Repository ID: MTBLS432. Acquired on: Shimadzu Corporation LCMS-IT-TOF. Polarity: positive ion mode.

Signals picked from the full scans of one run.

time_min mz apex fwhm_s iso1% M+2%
0.14 113.987 5.4e4 4 - -
0.28 180.973 3.1e4 18 - -
0.34 92.003 5.9e4 22 - -
0.38 113.987 2.9e4 6 - -
0.44 190.929 7.2e5 6 - -
0.44 178.051 3.5e4 21 - -
0.49 91.118 1.6e4 20 - -
0.51 158.981 1.6e6 5 - -
0.51 159.981 2.9e5 3 - -
0.51 174.957 5.7e4 20 - -
0.53 92.003 2.9e4 6 - -
0.58 193.036 3.2e6 3 - -
0.63 124.007 5.4e6 4 - -
0.63 135.031 5.3e6 4 - -
0.63 165.040 2.0e6 7 - -
0.63 112.983 1.4e6 8 - -
0.63 79.953 9.9e4 8 - -
0.64 195.051 1.5e7 5 7 -
0.64 124.990 2.0e6 5 - -
0.64 152.004 9.8e5 3 - -
0.64 195.378 3.1e5 6 - -
0.64 195.310 1.8e5 6 - -
0.64 124.258 3.2e4 5 - -
0.66 157.038 4.0e6 3 - -
0.66 147.032 7.4e5 4 - -
0.66 129.019 5.1e5 4 - -
0.66 78.957 9.7e4 5 - -
0.68 179.058 3.3e6 6 - -
0.68 155.046 9.0e5 3 - -
0.68 168.983 2.0e5 5 - -
0.69 149.046 2.2e6 4 - -
0.69 177.043 5.9e5 9 - -
0.69 189.007 2.5e5 7 - -
0.69 161.014 1.2e5 5 - -
0.69 179.303 2.9e4 5 - -
0.71 163.025 8.2e5 5 - -
0.73 144.031 2.7e5 4 - -
0.73 87.004 1.7e5 8 - -
0.74 191.021 1.8e7 6 9 -
0.74 166.019 7.2e6 3 - -
0.74 133.013 5.6e6 4 - -
0.74 191.340 5.5e5 4 - -
0.74 167.017 4.3e5 4 - -
0.74 191.276 2.3e5 4 - -
0.74 98.956 3.1e4 12 - -
0.76 163.023 7.0e4 9 - -
0.78 173.010 2.2e6 5 - -
0.78 145.461 5.7e5 7 - -
0.79 145.017 2.3e7 6 10 3
0.79 101.022 1.2e6 6 - -
0.79 145.613 1.4e5 4 - -
0.81 175.028 1.3e7 4 - -
0.81 115.002 2.4e5 9 - -
0.88 191.178 4.0e4 7 - -
0.91 112.982 4.5e5 10 - -
0.91 158.994 9.9e4 9 - -
0.98 192.343 6.2e4 8 - -
1.01 191.787 3.9e5 7 - -
1.01 147.025 2.8e5 5 - -
1.03 191.027 3.8e7 5 - -
1.03 192.024 5.6e6 10 24 -
1.03 111.006 1.5e6 9 7 -
1.03 191.536 1.0e6 11 - -
1.04 87.008 1.5e5 7 - -
1.09 145.014 2.6e5 5 - -
1.11 166.015 3.7e5 3 - -
1.11 177.040 3.5e5 4 - -
1.11 158.994 2.5e5 8 - -
1.13 167.022 4.0e6 4 - -
1.13 147.031 1.0e6 4 - -
1.16 115.001 1.4e5 7 - -
1.18 173.012 2.5e7 14 11 2
1.18 129.018 2.4e6 5 5 -
1.18 111.006 8.7e5 5 - -
1.18 173.495 6.1e5 6 - -
1.18 129.231 4.2e4 5 - -
1.18 174.260 3.6e4 4 - -
1.19 191.022 2.3e7 6 9 -
1.21 129.441 1.9e4 8 - -
1.24 159.028 4.9e5 5 - -
1.29 92.003 3.2e4 5 - -
1.31 175.020 1.5e6 7 - -
1.31 147.030 7.7e5 6 - -
1.34 117.017 3.1e6 4 6 -
1.36 188.056 1.1e6 5 - -
1.38 115.002 1.4e5 4 - -
1.39 158.992 2.4e5 5 - -
1.41 91.178 2.2e4 8 - -
1.43 191.020 7.8e5 25 - -
1.43 145.015 1.1e5 11 - -
1.44 187.024 4.1e5 6 - -
1.46 117.017 3.3e6 4 - -
1.46 189.041 6.8e5 4 - -
1.49 147.031 2.7e6 5 5 -
1.51 175.027 3.1e6 6 - -
1.51 92.003 9.1e4 7 - -
1.51 193.029 6.6e4 5 - -
1.51 175.331 3.9e4 5 - -
1.51 175.269 3.9e4 5 - -
1.56 142.052 3.6e5 6 - -
1.58 192.983 2.3e5 6 - -
1.58 188.056 5.5e4 8 - -
1.58 113.223 1.9e4 6 - -
1.59 167.036 3.8e5 6 - -
1.59 174.078 1.3e5 6 - -
1.61 174.010 1.1e5 9 - -
1.64 147.066 1.5e5 6 - -
1.66 160.025 5.3e5 5 - -
1.69 161.047 3.5e6 5 5 -
1.69 161.527 2.6e4 9 - -
1.71 148.973 8.8e5 5 7 -
1.71 161.283 3.9e4 5 - -
1.73 174.016 1.2e5 10 - -
1.74 145.013 1.0e5 8 - -
1.74 173.254 2.2e4 5 - -
1.76 117.014 1.1e5 5 - -
1.76 174.077 3.9e4 5 - -
1.78 165.022 1.6e5 6 - -
1.78 188.163 1.1e5 6 - -
1.79 190.000 5.6e5 6 - -
1.79 188.323 1.9e5 5 - -
1.79 188.258 9.6e4 5 - -
1.81 129.016 4.7e4 10 - -
1.86 133.050 1.3e5 4 - -
1.86 113.223 1.9e4 5 - -
1.88 92.003 4.2e4 8 - -
1.91 175.024 2.9e4 9 - -
1.93 129.020 3.6e4 14 - -
1.94 145.013 1.3e5 8 - -
1.96 161.047 2.6e6 5 - -
1.96 145.050 1.3e5 5 - -
1.96 161.336 3.6e4 5 - -
2.06 188.057 3.4e5 8 - -
2.06 178.051 4.2e4 18 - -
2.08 191.022 4.4e5 11 - -
2.09 174.077 5.2e5 5 - -
2.09 160.025 3.2e5 5 - -
2.13 125.025 4.2e4 5 - -
2.14 91.118 1.9e4 6 - -
2.16 197.064 2.9e4 8 - -
2.18 194.050 7.2e5 5 - -
2.18 144.067 2.6e5 9 - -
2.18 147.066 1.9e5 22 - -
2.24 145.012 5.5e4 6 - -
2.24 189.040 3.4e4 12 - -
2.28 174.076 1.2e6 8 - -
2.28 186.078 4.6e5 9 - -
2.28 191.025 4.2e5 9 - -
2.29 174.079 1.1e6 6 - -
2.29 191.056 5.9e5 6 - -
2.29 188.055 1.1e5 8 - -
2.31 129.019 2.7e5 7 - -
2.31 175.025 2.4e5 5 - -
2.33 189.047 6.1e4 9 - -
2.34 188.007 3.2e4 7 - -
2.34 113.186 1.9e4 15 - -
2.36 194.944 8.9e5 5 - -
2.36 197.057 8.6e5 5 - -
2.38 157.047 8.4e4 10 - -
2.38 172.061 6.1e4 17 - -
2.38 161.049 3.7e4 5 - -
2.38 171.070 3.2e4 8 - -
2.39 162.469 1.9e4 5 - -
2.41 162.023 2.2e6 7 3 -
2.41 142.053 3.1e4 10 - -
2.41 162.263 2.9e4 6 - -
2.41 162.313 2.2e4 4 - -
2.43 142.048 1.9e4 9 - -
2.44 143.036 7.8e4 17 - -
2.46 91.178 2.4e4 154 - -
2.48 117.019 3.6e4 19 - -
2.51 182.047 3.5e6 5 - -
2.51 182.297 3.6e4 4 - -
2.51 108.042 2.3e4 5 - -
2.53 131.035 3.4e5 7 - -
2.54 129.020 3.2e4 6 - -
2.54 171.070 2.2e4 6 - -
2.56 113.987 3.2e4 7 - -
2.58 178.053 2.1e5 6 - -
2.64 187.026 4.1e5 6 - -
2.64 193.027 6.9e4 11 - -
2.68 115.038 2.4e5 6 - -
2.73 92.004 8.9e4 6 - -
2.74 160.992 4.6e4 8 - -
2.84 131.034 3.2e5 5 - -
2.93 147.067 1.6e5 13 - -
2.93 191.097 6.1e4 6 - -
2.94 113.223 2.3e4 121 - -
2.98 191.019 1.1e5 6 - -
3.03 92.007 4.1e4 8 - -
3.03 178.044 3.1e4 11 - -
3.06 187.026 1.2e5 8 - -
3.09 173.011 6.5e4 6 - -
3.11 188.094 1.2e6 7 12 -
3.11 129.017 1.2e5 5 - -
3.14 142.052 5.0e5 7 - -
3.14 113.186 1.9e4 18 - -
3.16 161.050 3.2e4 11 - -
3.19 113.248 1.9e4 5 - -
3.21 144.066 3.3e5 7 - -
